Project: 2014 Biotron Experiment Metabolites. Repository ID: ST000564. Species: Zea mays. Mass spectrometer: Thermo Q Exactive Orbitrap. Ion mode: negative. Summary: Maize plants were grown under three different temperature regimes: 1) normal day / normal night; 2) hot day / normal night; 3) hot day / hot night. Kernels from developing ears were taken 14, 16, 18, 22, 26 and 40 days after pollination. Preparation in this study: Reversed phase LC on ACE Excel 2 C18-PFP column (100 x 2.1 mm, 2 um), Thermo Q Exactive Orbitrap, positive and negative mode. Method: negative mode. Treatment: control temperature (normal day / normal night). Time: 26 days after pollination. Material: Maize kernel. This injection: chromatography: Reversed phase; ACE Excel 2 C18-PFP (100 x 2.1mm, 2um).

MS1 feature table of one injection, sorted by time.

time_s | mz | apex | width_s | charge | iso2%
63 | 317.032 | 5.6e4 | 4 | - | -
63 | 819.199 | 4.6e4 | 2 | - | -
63 | 151.061 | 4.4e4 | 3 | - | -
64 | 133.031 | 4.0e5 | 6 | - | -
64 | 132.973 | 3.1e5 | 2 | - | -
64 | 161.006 | 1.1e5 | 13 | - | -
64 | 115.015 | 6.1e4 | 8 | - | -
64 | 163.025 | 5.4e4 | 6 | - | -
64 | 267.036 | 5.8e4 | 5 | - | -
64 | 274.955 | 4.2e4 | 3 | - | -
64 | 133.173 | 2.1e5 | 10 | - | -
64 | 132.854 | 1.4e5 | 5 | - | -
64 | 192.970 | 1.2e5 | 13 | - | -
64 | 110.024 | 8.6e4 | 5 | - | -
64 | 78.958 | 7.6e4 | 2 | - | -
64 | 861.164 | 5.4e4 | 2 | - | -
64 | 85.029 | 4.5e4 | 6 | - | -
64 | 194.103 | 4.3e4 | 2 | - | -
64 | 347.074 | 3.6e4 | 5 | - | -
65 | 72.992 | 1.2e5 | 2 | - | -
65 | 111.009 | 1.1e5 | 5 | - | -
65 | 252.972 | 3.3e5 | 13 | - | -
65 | 415.026 | 4.6e4 | 2 | - | -
65 | 127.004 | 4.1e4 | 5 | - | -
65 | 551.061 | 4.0e4 | 6 | - | -
65 | 194.988 | 3.7e4 | 4 | - | -
65 | 519.094 | 9.8e4 | 12 | - | -
65 | 617.069 | 7.0e4 | 3 | - | -
65 | 387.318 | 5.2e4 | 7 | - | -
65 | 139.014 | 4.0e4 | 2 | - | -
66 | 290.971 | 6.0e4 | 2 | - | -
66 | 418.955 | 3.7e4 | 5 | - | -
66 | 267.036 | 6.6e4 | 1 | - | -
66 | 596.092 | 4.4e4 | 5 | - | -
66 | 82.971 | 4.3e4 | 3 | - | -
66 | 190.972 | 3.6e5 | 14 | - | -
66 | 196.984 | 1.8e5 | 15 | - | -
66 | 689.175 | 7.1e4 | 4 | - | -
66 | 273.001 | 5.0e4 | 4 | - | -
66 | 78.958 | 4.0e4 | 2 | - | -
67 | 310.049 | 1.8e5 | 11 | - | -
67 | 132.982 | 1.7e5 | 4 | - | -
67 | 252.963 | 1.7e5 | 15 | - | -
67 | 675.096 | 1.0e5 | 8 | 1 | -
67 | 533.089 | 9.2e4 | 8 | - | -
67 | 664.159 | 7.2e4 | 5 | - | -
67 | 555.070 | 6.8e4 | 5 | - | -
67 | 144.030 | 5.9e4 | 12 | - | -
67 | 499.117 | 5.5e4 | 1 | - | -
67 | 149.009 | 5.5e4 | 2 | - | -
67 | 439.073 | 2.0e5 | 7 | 1 | -
67 | 291.022 | 9.1e4 | 7 | - | -
67 | 669.081 | 6.6e4 | 8 | - | -
67 | 217.016 | 6.0e4 | 5 | - | -
67 | 117.008 | 5.9e4 | 6 | - | -
67 | 500.162 | 4.3e4 | 8 | - | -
67 | 320.954 | 1.0e5 | 9 | - | -
67 | 188.039 | 4.5e4 | 1 | - | -
68 | 559.082 | 1.7e5 | 13 | 1 | 23
68 | 322.044 | 1.4e5 | 11 | - | -
68 | 566.103 | 9.2e4 | 8 | - | -
68 | 539.053 | 7.1e4 | 9 | - | -
68 | 695.125 | 3.8e4 | 7 | - | -
68 | 202.005 | 1.3e5 | 11 | - | -
68 | 499.091 | 1.1e5 | 14 | - | -
68 | 433.108 | 9.0e4 | 9 | - | -
68 | 195.033 | 6.0e4 | 2 | - | -
68 | 995.230 | 4.1e4 | 3 | - | -
68 | 579.025 | 5.7e4 | 6 | - | -
68 | 222.910 | 5.6e4 | 2 | - | -
68 | 127.004 | 4.8e4 | 2 | - | -
68 | 477.037 | 4.6e4 | 3 | - | -
68 | 173.093 | 3.9e4 | 5 | - | -
68 | 312.003 | 3.7e4 | 3 | - | -
69 | 565.098 | 3.1e5 | 15 | - | -
69 | 310.952 | 7.5e4 | 6 | - | -
69 | 125.025 | 7.4e4 | 2 | - | -
69 | 480.077 | 7.0e4 | 6 | - | -
69 | 502.058 | 4.3e4 | 5 | - | -
69 | 347.023 | 3.7e4 | 3 | - | -
69 | 549.053 | 3.5e4 | 3 | - | -
69 | 653.116 | 2.4e5 | 8 | 1 | -
69 | 72.992 | 1.2e5 | 17 | - | -
69 | 647.099 | 1.1e5 | 7 | - | -
69 | 471.065 | 8.5e4 | 10 | - | -
69 | 445.020 | 7.3e4 | 5 | - | -
69 | 767.092 | 3.8e4 | 3 | - | -
69 | 449.041 | 3.5e4 | 1 | - | -
69 | 232.939 | 1.6e5 | 16 | - | -
69 | 194.941 | 9.9e4 | 10 | - | -
69 | 439.005 | 4.6e4 | 2 | - | -
69 | 607.173 | 2.1e5 | 11 | 1 | -
69 | 154.996 | 1.6e5 | 16 | - | -
69 | 125.024 | 1.1e5 | 105 | - | -
69 | 457.050 | 1.0e5 | 8 | - | -
69 | 343.039 | 7.0e4 | 7 | - | -
69 | 609.089 | 6.3e4 | 5 | - | -
69 | 182.046 | 5.4e4 | 8 | - | -
69 | 276.928 | 4.4e4 | 3 | - | -
69 | 133.050 | 4.1e4 | 3 | - | -
70 | 96.960 | 3.5e5 | 5 | - | -
70 | 105.019 | 2.3e5 | 6 | - | -
70 | 310.999 | 2.1e5 | 16 | - | -
70 | 173.045 | 1.2e5 | 14 | - | -
70 | 133.047 | 1.2e5 | 5 | - | -
70 | 149.009 | 8.2e4 | 7 | - | -
70 | 203.006 | 4.3e4 | 3 | - | -
70 | 317.032 | 3.8e4 | 4 | - | -
70 | 176.978 | 1.1e5 | 16 | - | -
70 | 633.087 | 5.0e4 | 7 | - | -
70 | 130.014 | 3.5e4 | 3 | - | -
70 | 311.051 | 4.7e4 | 4 | - | -
71 | 403.036 | 6.2e4 | 12 | - | -
71 | 585.129 | 1.1e5 | 16 | 1 | -
71 | 524.092 | 7.7e4 | 9 | - | -
71 | 332.031 | 6.7e4 | 10 | - | -
71 | 627.069 | 4.5e4 | 4 | - | -
71 | 342.937 | 3.4e4 | 3 | - | -
71 | 96.960 | 3.9e5 | 28 | - | -
71 | 768.137 | 7.8e4 | 8 | - | -
71 | 819.199 | 3.3e4 | 5 | - | -
72 | 216.966 | 2.9e5 | 21 | - | -
72 | 441.034 | 1.3e5 | 18 | - | -
72 | 427.025 | 9.9e4 | 10 | - | -
72 | 127.040 | 4.4e4 | 52 | - | -
72 | 509.021 | 4.4e4 | 3 | - | -
72 | 174.999 | 4.1e4 | 4 | - | -
72 | 790.118 | 3.8e4 | 4 | - | -
72 | 300.926 | 3.4e4 | 14 | - | -
72 | 139.003 | 7.2e4 | 54 | - | -
72 | 589.078 | 7.2e4 | 12 | - | -
72 | 687.125 | 6.6e4 | 6 | - | -
72 | 274.955 | 4.6e4 | 20 | - | -
72 | 188.039 | 4.5e4 | 5 | - | -
72 | 100.004 | 1.6e5 | 9 | - | -
72 | 116.071 | 6.9e4 | 6 | - | -
72 | 477.084 | 5.7e4 | 10 | - | -
72 | 815.265 | 4.7e4 | 4 | - | -
73 | 587.030 | 5.2e4 | 20 | - | -
73 | 142.996 | 4.3e4 | 8 | - | -
73 | 103.003 | 1.1e5 | 13 | - | -
73 | 231.032 | 6.8e4 | 3 | - | -
73 | 96.009 | 5.2e4 | 44 | - | -
73 | 175.050 | 4.9e4 | 3 | - | -
73 | 588.074 | 3.9e5 | 12 | - | -
73 | 523.090 | 3.7e5 | 15 | - | -
73 | 245.027 | 1.4e5 | 10 | - | -
73 | 129.019 | 1.1e5 | 2 | - | -
73 | 491.161 | 9.9e4 | 4 | - | -
73 | 112.040 | 5.2e4 | 127 | - | -
73 | 127.004 | 4.3e4 | 6 | - | -
74 | 90.027 | 1.0e5 | 10 | - | -
74 | 499.129 | 9.3e4 | 7 | - | -
74 | 448.004 | 5.6e4 | 12 | - | -
74 | 78.958 | 4.3e4 | 4 | - | -
74 | 132.868 | 9.2e4 | 9 | - | -
74 | 610.057 | 5.0e4 | 9 | - | -
74 | 424.977 | 3.8e4 | 26 | - | -
75 | 255.023 | 6.3e4 | 10 | - | -
75 | 208.937 | 4.3e4 | 14 | - | -
75 | 175.085 | 4.1e4 | 11 | - | -
75 | 513.060 | 3.5e4 | 11 | - | -
75 | 118.998 | 2.8e5 | 14 | - | -
75 | 432.144 | 1.2e5 | 8 | - | -
75 | 134.865 | 5.4e4 | 9 | - | -
75 | 591.076 | 5.1e4 | 9 | - | -
75 | 439.120 | 3.7e4 | 6 | - | -
75 | 305.012 | 1.1e5 | 9 | - | -
75 | 266.973 | 5.8e4 | 13 | - | -
75 | 132.974 | 5.3e4 | 5 | - | -
75 | 509.020 | 4.2e4 | 4 | - | -
76 | 284.953 | 1.3e5 | 18 | - | -
76 | 133.050 | 5.0e4 | 1 | - | -
76 | 294.974 | 4.0e4 | 6 | - | -
76 | 411.126 | 3.4e4 | 6 | - | -
77 | 354.957 | 3.3e4 | 7 | - | -
77 | 372.970 | 5.6e4 | 7 | - | -
77 | 189.040 | 4.7e4 | 21 | - | -
77 | 212.955 | 4.1e4 | 18 | - | -
77 | 304.983 | 1.6e5 | 10 | - | -
77 | 232.983 | 8.8e4 | 8 | - | -
77 | 294.983 | 6.9e4 | 8 | - | -
77 | 326.964 | 5.8e4 | 13 | - | -
77 | 394.952 | 3.5e4 | 11 | - | -
77 | 145.050 | 3.4e4 | 14 | - | -
78 | 290.971 | 1.1e5 | 21 | - | -
78 | 373.038 | 1.1e5 | 6 | 1 | -
78 | 353.010 | 8.9e4 | 9 | - | -
78 | 71.013 | 8.0e4 | 16 | - | -
78 | 133.031 | 5.6e4 | 3 | - | -
78 | 238.995 | 5.6e4 | 8 | - | -
78 | 208.983 | 4.3e4 | 8 | - | -
78 | 265.020 | 2.8e5 | 10 | - | -
78 | 287.002 | 1.9e5 | 8 | 1 | -
78 | 287.038 | 1.3e5 | 5 | - | -
78 | 332.982 | 1.2e5 | 9 | 1 | -
78 | 351.057 | 8.8e4 | 9 | - | -
78 | 286.969 | 8.0e4 | 8 | - | -
78 | 343.124 | 6.0e4 | 10 | - | -
78 | 127.004 | 3.9e4 | 2 | - | -
